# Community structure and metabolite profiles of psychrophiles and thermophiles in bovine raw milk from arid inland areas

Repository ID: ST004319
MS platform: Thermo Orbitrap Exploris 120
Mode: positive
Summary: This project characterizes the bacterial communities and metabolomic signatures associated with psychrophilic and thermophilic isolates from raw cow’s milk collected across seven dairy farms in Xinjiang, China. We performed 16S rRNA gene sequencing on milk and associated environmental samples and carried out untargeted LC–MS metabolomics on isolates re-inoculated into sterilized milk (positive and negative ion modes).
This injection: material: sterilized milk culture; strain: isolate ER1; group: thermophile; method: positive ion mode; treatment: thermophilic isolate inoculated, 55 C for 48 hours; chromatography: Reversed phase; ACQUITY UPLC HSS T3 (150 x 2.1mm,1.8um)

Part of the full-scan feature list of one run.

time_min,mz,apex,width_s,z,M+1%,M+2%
5.35,215.2563,7.6e4,2,-,-,-
5.35,184.0867,6.6e4,2,-,-,-
5.35,171.9930,6.0e4,17,-,-,-
5.35,274.0921,5.9e4,2,-,-,-
5.35,471.4517,5.7e4,2,-,-,-
5.35,180.0657,3.9e4,13,-,-,-
5.35,384.2744,3.0e5,3,3,77,-
5.35,260.0036,2.2e5,2,-,-,-
5.35,158.1540,9.6e4,2,-,-,-
5.35,335.0848,8.1e4,2,-,-,-
5.35,263.1622,7.4e4,2,-,-,-
5.35,339.3735,5.3e4,3,-,-,-
5.36,317.0740,4.1e5,3,-,-,-
5.36,109.1012,1.4e5,4,-,-,-
5.36,369.9333,1.3e5,2,-,-,-
5.36,353.2688,9.3e4,2,-,-,-
5.36,324.3261,8.3e4,2,-,-,-
5.36,202.1802,8.1e4,4,-,-,-
5.36,151.1482,8.0e4,3,-,-,-
5.36,301.0301,7.4e4,2,-,-,-
5.36,223.1693,7.4e4,1,-,-,-
5.36,890.7233,6.5e4,3,-,-,-
5.36,128.0706,5.2e4,4,-,-,-
5.36,335.2206,4.1e4,4,-,-,-
5.36,151.0965,3.6e4,3,-,-,-
5.36,229.1936,1.1e5,2,-,-,-
5.36,200.1465,7.7e4,3,-,-,-
5.36,119.0855,7.2e4,2,-,-,-
5.36,313.2124,7.0e4,2,-,-,-
5.36,328.1206,6.8e4,3,-,-,-
5.36,477.3660,6.6e4,2,-,-,-
5.36,496.3399,6.4e4,4,-,-,-
5.36,105.0698,3.9e4,2,-,-,-
5.36,195.0652,3.9e4,3,-,-,-
5.36,871.5166,3.7e4,1,-,-,-
5.37,229.1799,4.6e5,4,-,-,-
5.37,323.2416,2.1e5,22,-,-,-
5.37,102.0338,2.0e5,9,-,-,-
5.37,273.2537,1.8e5,4,-,-,-
5.37,268.1883,1.7e5,3,-,-,-
5.37,210.0915,1.6e5,4,-,-,-
5.37,415.1711,1.2e5,2,-,-,-
5.37,225.1315,7.8e4,10,-,-,-
5.37,312.2350,6.9e4,3,-,-,-
5.37,315.6309,5.4e4,2,-,-,-
5.37,331.1900,5.2e4,1,-,-,-
5.37,114.9715,4.1e4,15,-,-,-
5.37,200.2374,1.9e5,3,-,-,-
5.37,107.0491,1.8e5,2,-,-,-
5.37,323.4925,1.6e5,11,-,-,-
5.37,387.3220,9.9e4,2,-,-,-
5.37,469.1790,9.9e4,2,-,-,-
5.38,135.0804,2.4e5,3,-,-,-
5.38,266.1517,9.9e4,3,-,-,-
5.38,133.1012,7.0e4,4,-,-,-
5.38,139.1117,4.1e4,10,-,-,-
5.38,183.1015,3.9e4,5,-,-,-
5.38,263.2371,3.5e4,7,-,-,-
5.38,216.1010,2.9e5,3,-,-,-
5.38,110.5183,4.0e4,3,-,-,-
5.39,218.0981,8.3e4,2,-,-,-
5.39,348.2821,8.2e4,3,2,49,-
5.39,161.9696,5.5e4,27,-,-,-
5.39,220.0757,4.1e4,2,-,-,-
5.39,272.2584,2.4e5,3,1,17,-
5.39,362.3267,1.2e5,3,-,-,-
5.39,847.2973,5.1e4,4,-,-,-
5.40,315.4304,6.0e4,2,-,-,-
5.40,528.2641,5.2e4,2,-,-,-
5.40,112.5198,1.0e5,6,-,-,-
5.40,360.2675,6.5e4,4,-,-,-
5.40,248.1433,6.0e4,3,-,-,-
5.40,181.0649,3.5e4,1,-,-,-
5.41,301.0753,5.1e5,3,1,22,-
5.41,268.2635,2.3e5,2,1,15,-
5.41,254.2115,2.1e5,3,-,-,-
5.41,113.0167,1.9e5,9,-,-,-
5.41,430.9875,7.0e4,7,-,-,-
5.41,195.1015,6.7e4,3,-,-,-
5.41,916.5672,4.3e4,13,-,-,-
5.41,236.1623,3.5e4,9,-,-,-
5.41,272.2220,1.7e5,2,-,-,-
5.41,424.1215,5.4e4,3,-,-,-
5.41,237.1485,4.7e4,3,-,-,-
5.41,294.2041,4.5e4,2,-,-,-
5.41,299.5693,4.2e4,1,-,-,-
5.41,342.1018,4.1e4,2,-,-,-
5.41,184.1696,3.6e4,3,-,-,-
5.42,262.1780,2.1e5,3,1,18,-
5.42,240.1959,1.4e5,2,-,-,-
5.42,192.1383,1.4e5,3,-,-,-
5.42,364.2670,4.1e5,2,1,27,-
5.42,416.3524,7.4e4,3,-,-,-
5.42,165.0910,6.8e4,3,-,-,-
5.42,200.1645,5.7e4,3,-,-,-
5.42,419.1664,4.0e4,3,-,-,-
5.42,394.0362,3.5e4,9,-,-,-
5.43,272.2948,4.6e5,3,-,-,-
5.43,330.5004,5.7e4,2,-,-,-
5.43,330.2640,3.8e4,2,-,-,-
